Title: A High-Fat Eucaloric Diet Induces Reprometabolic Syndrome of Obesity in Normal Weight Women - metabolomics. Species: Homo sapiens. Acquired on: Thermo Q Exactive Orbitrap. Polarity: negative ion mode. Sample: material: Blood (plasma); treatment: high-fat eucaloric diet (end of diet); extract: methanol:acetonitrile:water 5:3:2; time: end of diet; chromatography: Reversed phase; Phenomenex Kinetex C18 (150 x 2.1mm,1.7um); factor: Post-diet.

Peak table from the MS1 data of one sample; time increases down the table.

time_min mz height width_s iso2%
1.01 96.044 1.2e4 11 -
1.01 147.030 1.1e4 27 -
1.04 131.035 1.6e4 14 -
1.04 153.041 1.3e4 32 -
1.04 203.001 9.0e4 7 -
1.04 180.041 2.0e4 42 -
1.04 147.067 1.4e4 26 -
1.05 182.056 3.2e4 49 -
1.05 194.057 2.1e4 34 -
1.05 186.051 1.2e4 35 -
1.05 89.013 1.2e4 41 -
1.06 92.024 4.0e5 32 -
1.06 88.003 8.9e4 39 -
1.06 243.909 5.2e4 34 -
1.06 116.923 4.0e4 26 -
1.06 107.035 3.1e4 26 -
1.06 107.043 3.1e4 16 -
1.06 114.030 2.8e4 37 -
1.06 156.004 2.7e4 46 -
1.06 66.008 2.7e4 35 -
1.06 171.040 1.9e4 37 -
1.06 144.040 1.9e4 37 -
1.06 136.014 1.9e4 36 -
1.06 157.005 1.6e4 42 -
1.06 146.922 1.4e4 32 -
1.06 147.040 1.3e4 5 -
1.06 126.038 1.3e4 33 -
1.06 159.067 1.3e4 37 -
1.06 109.014 1.1e4 25 -
1.06 128.979 1.1e4 4 -
1.06 207.052 1.1e4 28 -
1.06 122.035 2.4e5 17 -
1.06 141.029 7.9e4 36 -
1.06 112.003 5.1e4 36 -
1.06 126.018 4.0e4 38 -
1.06 156.040 3.6e4 34 -
1.06 69.016 3.1e4 25 -
1.06 80.024 2.8e4 24 -
1.06 94.003 2.7e4 44 -
1.06 112.014 2.6e4 38 -
1.06 81.044 2.5e4 16 -
1.06 221.958 2.4e4 43 -
1.06 163.952 2.1e4 40 -
1.06 94.040 2.1e4 24 -
1.06 84.021 2.0e4 30 -
1.06 113.071 2.0e4 14 -
1.06 145.024 2.0e4 34 -
1.06 196.072 1.7e4 14 -
1.06 93.000 1.6e4 28 -
1.06 96.027 1.6e4 19 -
1.06 87.027 1.6e4 40 -
1.06 121.003 1.5e4 39 -
1.06 157.051 1.4e4 36 -
1.06 198.052 1.3e4 27 -
1.06 144.056 1.2e4 12 -
1.06 203.057 1.2e4 11 -
1.07 167.046 1.9e4 38 -
1.07 185.154 1.2e4 9 -
1.07 314.928 1.1e4 8 -
1.09 187.874 1.2e4 33 -
1.09 290.894 1.2e4 23 -
1.10 131.035 1.4e4 2 -
1.12 117.066 5.5e4 35 -
1.12 168.041 3.7e4 35 -
1.12 162.030 1.5e4 39 -
1.12 127.014 5.1e4 38 -
1.12 208.934 4.0e4 38 -
1.12 144.922 3.4e4 38 -
1.12 104.024 3.2e4 45 -
1.12 137.046 3.0e4 30 -
1.12 206.944 2.2e4 38 -
1.12 149.035 2.0e4 42 -
1.12 157.025 1.6e4 34 -
1.12 138.018 1.4e4 35 -
1.12 108.027 1.4e4 26 -
1.12 92.032 1.4e4 41 -
1.12 288.899 1.1e4 21 -
1.13 122.035 2.1e5 28 -
1.13 141.985 4.8e4 41 -
1.13 118.931 4.3e4 47 -
1.13 142.982 2.9e4 42 -
1.13 112.998 2.8e4 41 -
1.13 232.059 2.5e4 13 -
1.13 121.051 2.1e4 37 -
1.13 204.063 1.5e4 14 -
1.13 177.041 1.4e4 26 -
1.13 124.003 1.4e4 7 -
1.13 131.035 1.4e4 4 -
1.13 132.019 1.3e4 30 -
1.13 187.062 1.2e4 25 -
1.13 161.913 1.1e4 34 -
1.14 147.044 2.0e4 14 -
1.14 160.051 1.9e4 38 -
1.14 167.057 1.6e4 37 -
1.14 271.941 1.3e4 20 -
1.14 124.014 3.9e4 43 -
1.16 131.035 1.4e4 5 -
1.16 177.077 1.3e4 25 -
1.16 214.072 1.1e4 14 -
1.17 100.998 1.2e5 6 -
1.17 97.003 4.8e4 41 -
1.17 116.924 3.4e4 7 -
1.17 80.000 1.2e4 5 -
1.17 177.967 2.2e4 43 -
1.17 115.002 1.9e4 10 -
1.17 260.060 1.6e4 13 -
1.18 232.925 7.6e4 38 -
1.18 345.000 1.8e4 10 -
1.18 205.073 1.4e4 21 -
1.20 136.990 2.9e4 55 -
1.21 154.946 2.3e5 39 -
1.21 310.903 2.9e4 33 -
1.21 275.881 2.0e4 34 -
1.21 233.924 1.4e4 29 -
1.21 172.965 1.1e4 6 -
1.22 107.049 1.8e4 17 -
1.22 134.896 1.5e4 12 -
1.24 92.964 1.5e4 34 -
1.26 96.976 1.3e5 30 -
1.26 138.030 7.3e4 44 -
1.26 115.014 6.7e4 37 -
1.26 122.974 4.0e4 41 -
1.26 117.029 3.9e4 38 -
1.26 220.960 3.4e4 44 -
1.26 139.014 3.2e4 36 -
1.26 110.974 2.9e4 33 -
1.26 197.903 2.9e4 38 -
1.26 235.974 2.6e4 45 -
1.26 116.961 2.6e4 8 -
1.26 142.025 2.5e4 37 -
1.26 93.027 1.9e4 19 -
1.26 83.026 1.5e4 10 -
1.26 131.035 1.4e4 5 -
1.26 141.988 1.1e4 13 -
1.26 112.022 1.1e4 24 -
1.26 79.956 1.1e4 15 -
1.27 174.954 1.4e5 40 -
1.27 218.963 1.2e5 44 -
1.27 232.979 7.0e4 39 -
1.27 116.932 3.7e4 43 -
1.27 174.961 2.9e4 35 -
1.27 234.920 2.9e4 30 -
1.27 76.003 2.1e4 45 -
1.27 237.007 1.8e4 3 -
1.27 83.000 1.4e4 38 -
1.27 155.070 1.4e4 28 -
1.27 207.077 1.3e4 14 -
1.27 166.025 1.3e4 32 -
1.29 76.969 2.3e5 44 -
1.29 95.979 2.1e5 44 -
1.29 100.003 1.1e5 37 -
1.29 114.038 2.3e4 34 -
1.29 207.942 1.8e4 37 -
1.29 136.936 1.6e4 38 -
1.29 77.968 1.3e4 40 -
1.29 219.963 1.3e4 38 -
1.29 189.078 1.3e4 25 -
1.29 155.009 1.2e4 2 -
1.29 112.026 1.1e4 23 -
1.30 85.003 3.7e5 43 -
1.30 90.018 9.2e4 36 -
1.30 106.013 3.0e4 26 -
1.30 99.027 2.7e4 46 -
1.30 85.998 1.8e4 6 -
1.30 293.892 1.5e4 29 -
1.30 137.054 1.5e4 29 -
1.30 203.057 1.1e4 10 -
1.30 116.924 3.3e4 11 -
1.30 149.060 2.0e4 15 -
1.32 118.013 2.2e4 40 -
1.32 271.941 1.1e4 9 -
1.33 292.892 1.4e4 33 -
1.33 128.009 1.1e4 15 -
1.34 116.933 1.5e4 42 -
1.34 215.914 1.4e4 35 -
1.37 173.957 1.8e5 39 -
1.37 96.976 1.1e5 3 -
1.37 272.884 7.1e4 32 -
1.37 155.946 2.5e4 39 -
1.37 115.002 1.6e4 6 -
1.37 194.939 1.4e5 23 -
1.37 136.969 1.7e4 11 -
1.37 273.883 1.5e4 39 -
1.37 195.939 1.5e4 6 -
1.37 350.861 1.2e4 10 -
1.37 219.077 1.2e4 3 -
1.37 274.897 1.1e4 10 -
1.38 84.989 3.0e5 3 -
1.38 314.928 1.2e4 17 -
1.39 156.920 6.6e4 8 -
1.39 178.962 5.1e4 6 -
1.39 122.966 4.5e4 3 -
1.39 254.907 2.0e4 19 -
1.39 164.977 1.5e4 3 -
1.40 162.959 3.0e5 2 -
1.40 156.954 2.0e5 3 -
1.40 240.945 1.6e5 4 -
1.40 100.984 1.6e5 5 -
1.40 188.939 1.2e5 3 -
1.40 254.961 7.4e4 7 -
1.40 198.965 7.2e4 3 -
1.40 200.944 5.3e4 3 -
1.40 178.902 5.2e4 3 -
1.40 138.909 5.2e4 4 -
1.40 180.925 5.0e4 3 -
1.40 222.927 4.0e4 3 -
1.40 118.941 3.6e4 43 -
1.40 300.912 3.4e4 5 -
1.40 234.932 3.3e4 3 -
1.40 166.957 3.1e4 4 -
1.40 174.920 2.8e4 4 -
1.40 164.956 2.5e4 5 -
1.40 322.895 1.9e4 2 -
1.40 272.922 1.7e4 2 -
1.40 220.913 1.7e4 3 -
1.40 241.945 1.6e4 3 -
1.40 118.950 1.6e4 9 -
1.40 242.942 1.5e4 3 -
1.40 276.943 1.5e4 3 -
1.40 125.054 1.2e4 35 -
1.40 236.912 1.2e4 2 -
1.40 196.936 1.1e4 10 -
1.40 184.949 2.6e5 3 -
1.40 176.983 2.3e5 9 -
1.40 228.932 1.5e5 3 -
1.40 204.970 8.6e4 3 -
1.40 206.898 6.6e4 4 -
1.40 150.961 5.1e4 4 -
1.40 144.974 4.4e4 3 -
1.40 294.904 4.3e4 2 -
1.40 270.943 3.7e4 3 -
1.40 182.988 3.4e4 3 -
1.40 206.950 2.3e4 2 -
1.40 244.875 2.3e4 3 -
1.40 334.897 2.2e4 2 -
1.40 268.925 2.1e4 2 -
1.40 246.898 2.0e4 2 -
1.40 76.957 1.5e4 4 -
1.40 185.949 1.4e4 3 -
1.40 177.983 1.2e4 6 -
1.40 368.901 1.1e4 2 -
1.41 190.954 3.5e5 3 -
1.41 230.955 1.2e5 4 -
1.41 256.927 1.2e5 2 -
1.41 296.920 5.3e4 2 -
1.41 262.928 5.2e4 3 -
1.41 168.972 5.1e4 4 -
1.41 163.967 5.0e4 5 -
1.41 208.921 4.2e4 3 -
1.41 224.942 3.6e4 2 -
1.41 308.933 3.3e4 4 -
1.41 330.915 3.3e4 3 -
1.41 230.948 2.3e4 2 -
1.41 202.960 2.2e4 2 -
1.41 338.930 2.2e4 2 -
1.41 390.883 2.0e4 2 -
1.41 142.948 1.8e4 2 -
1.41 322.949 1.8e4 3 -
1.41 310.936 1.7e4 2 -
1.41 124.982 1.7e4 3 -
1.41 290.915 1.4e4 2 -
1.42 258.943 2.3e5 3 -
1.42 324.915 8.9e4 3 -
1.42 272.959 5.5e4 3 -
1.42 252.938 4.6e4 3 -
1.42 104.953 3.9e4 5 -
1.42 364.907 2.3e4 2 -
1.42 278.924 2.2e4 2 -
1.42 246.890 2.2e4 3 -
1.42 320.925 2.1e4 2 -
1.42 186.929 1.9e4 5 -
1.42 406.918 1.8e4 2 -
1.42 276.909 1.8e4 2 -
1.42 266.953 1.5e4 3 -
1.42 217.966 1.1e4 2 -
1.42 326.930 1.7e5 3 -
1.42 392.902 5.4e4 3 -
1.43 102.955 1.1e5 5 -
1.43 128.979 9.9e4 5 -
1.43 170.943 1.8e4 3 -
1.43 344.896 1.8e4 2 -
1.43 432.895 1.6e4 2 -
1.43 303.964 1.4e4 2 -
1.44 286.938 4.1e5 4 -
1.44 220.965 4.0e5 5 -
1.44 354.925 3.8e5 4 -
1.44 394.918 1.1e5 3 -
1.44 244.971 5.7e4 6 -
1.44 340.946 5.0e4 4 -
1.44 184.915 4.7e4 6 -
1.44 460.890 3.8e4 3 -
1.44 274.886 2.8e4 4 -
1.44 129.975 2.8e4 5 -
1.44 466.891 2.2e4 3 -
1.44 238.932 2.0e4 4 -
1.44 140.979 1.8e4 6 -
1.44 342.873 1.7e4 4 -
1.44 474.905 1.3e4 2 -
1.44 422.913 2.4e5 4 -
1.44 356.941 2.3e5 4 -
1.44 368.941 2.3e5 5 -
1.44 370.957 2.0e5 5 -
1.44 490.900 1.9e5 4 -
1.44 300.953 1.8e5 5 -
1.44 232.965 1.8e5 6 -
1.44 436.928 1.7e5 5 -
1.44 558.888 1.2e5 3 -
1.44 424.929 1.1e5 4 -
1.44 438.944 1.0e5 4 -
1.44 462.906 9.4e4 3 -
1.44 530.893 7.5e4 3 -
1.44 171.002 6.0e4 10 -
1.44 598.880 5.6e4 3 -
1.44 408.934 5.3e4 4 -
1.44 596.865 5.1e4 3 -
1.44 528.877 5.0e4 3 -
1.44 476.921 4.7e4 4 -
1.44 229.019 4.6e4 2 -
1.44 506.932 3.3e4 3 -
1.44 298.943 3.2e4 5 -
1.44 664.852 3.2e4 4 -
1.44 492.916 3.1e4 3 -
1.44 678.868 2.9e4 4 -
1.44 610.880 2.5e4 4 -
1.44 568.869 2.5e4 3 -
1.44 542.893 2.4e4 3 -
1.44 398.903 2.2e4 3 -
1.44 93.990 2.0e4 4 -
1.44 166.011 1.8e4 4 -
1.44 104.017 1.7e4 38 -
1.44 304.965 1.6e4 4 -
1.44 534.878 1.6e4 3 -
1.44 500.882 1.2e4 2 -
1.44 263.972 1.1e4 2 -
1.45 626.875 7.1e4 3 -
1.45 544.908 4.0e4 3 -
1.45 732.840 2.0e4 3 -
1.46 252.948 1.2e4 3 -
1.46 302.969 3.8e5 5 -
1.46 234.981 2.6e5 6 -
1.46 314.969 6.6e4 6 -
1.46 680.883 2.8e4 2 -
1.46 558.923 2.5e4 4 -
1.46 158.006 2.3e4 6 -
1.46 438.887 1.5e4 2 -
1.46 354.962 1.4e4 2 -
1.46 584.884 1.4e4 2 -
1.46 506.874 1.1e4 3 -
1.47 166.993 3.1e5 14 -
1.47 316.985 3.1e5 6 -
1.47 384.936 2.0e5 5 8
1.47 384.972 1.6e5 5 -
1.47 504.916 1.4e5 4 -
1.47 518.931 1.2e5 5 -
1.47 452.923 1.1e5 5 -
1.47 640.891 1.1e5 3 -
1.47 572.903 1.1e5 4 -
1.47 452.960 1.0e5 4 -
1.47 534.926 1.0e5 4 -
1.47 114.989 8.6e4 16 -
1.47 142.995 8.3e4 18 -
1.47 520.911 4.8e4 4 -
1.47 246.981 4.6e4 6 -
1.47 694.863 3.9e4 4 -
1.47 199.069 3.7e4 11 -
1.47 612.896 3.4e4 4 -
1.47 258.987 3.4e4 5 -
1.47 588.898 3.2e4 4 -
1.47 399.956 3.2e4 3 -
1.47 520.947 2.6e4 3 -
1.47 448.934 2.5e4 4 -
1.47 670.902 2.4e4 3 -
1.47 746.856 2.4e4 3 -
1.47 762.852 1.8e4 2 -
1.47 434.918 1.6e4 3 -
1.48 466.939 2.0e5 4 -
1.48 450.944 1.2e5 4 -
1.48 586.919 1.0e5 4 -
1.48 466.975 8.4e4 5 -
1.48 722.895 7.0e4 3 -
1.48 708.879 5.8e4 4 -
1.48 602.914 5.6e4 4 -
1.48 790.882 3.9e4 3 -
1.48 462.950 3.6e4 5 -
1.48 776.868 3.6e4 3 -
1.48 616.930 9.1e4 4 -
1.48 654.907 8.1e4 4 -
1.48 520.890 2.2e4 3 -
1.48 588.877 1.7e4 3 -
1.48 828.859 1.5e4 2 -
1.48 545.917 1.3e4 3 -
1.49 398.951 3.8e5 6 -
1.49 480.954 3.1e5 6 -
1.49 248.997 2.4e5 12 -
1.49 562.957 2.2e5 5 -
1.49 548.942 1.8e5 4 -
1.49 398.988 1.5e5 6 -
1.49 382.957 1.3e5 6 -
1.49 532.947 1.2e5 5 -
1.49 630.946 1.0e5 5 -
